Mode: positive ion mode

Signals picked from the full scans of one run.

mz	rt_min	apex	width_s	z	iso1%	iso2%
660.640	15.64	5.7e1	7	-	-	-
676.663	15.64	5.3e1	3	-	-	-
609.603	15.64	4.3e1	14	-	-	-
617.574	15.64	4.1e1	2	-	-	-
611.630	15.64	3.1e1	4	-	-	-
110.014	15.64	1.4e1	8	-	-	-
515.519	15.64	1.2e1	4	-	-	-
652.656	15.64	4.5e1	6	-	-	-
541.548	15.64	3.7e1	17	-	-	-
547.500	15.64	3.5e1	9	-	-	-
521.476	15.64	2.7e1	5	-	-	-
675.659	15.64	2.6e1	9	-	-	-
456.449	15.64	2.3e1	11	-	-	-
486.507	15.64	2.2e1	5	-	-	-
687.633	15.64	2.1e1	8	-	-	-
730.726	15.64	1.9e1	5	-	-	-
442.430	15.64	1.8e1	3	-	-	-
284.907	15.64	1.4e1	3	-	-	-
581.581	15.65	4.3e1	7	-	-	-
511.498	15.65	3.6e1	15	-	-	-
643.585	15.65	2.8e1	14	-	-	-
714.667	15.65	2.5e1	6	-	-	-
629.586	15.65	2.4e1	5	-	-	-
712.664	15.65	2.3e1	5	-	-	-
587.519	15.65	2.2e1	4	-	-	-
723.668	15.65	8.1e0	4	-	-	-
650.647	15.66	6.7e1	25	-	-	-
560.507	15.66	6.5e1	6	-	-	-
468.453	15.66	3.1e1	10	-	-	-
142.989	15.66	3.1e1	11	-	-	-
507.470	15.66	2.4e1	3	-	-	-
756.711	15.66	1.6e1	3	-	-	-
183.964	15.66	1.0e1	5	-	-	-
662.643	15.67	6.7e1	4	-	-	-
482.462	15.67	5.3e1	17	-	-	-
614.560	15.67	5.3e1	10	-	-	-
563.527	15.67	5.2e1	9	-	-	-
628.566	15.67	4.2e1	4	-	-	-
518.462	15.67	3.8e1	6	-	-	-
480.455	15.67	3.1e1	4	-	-	-
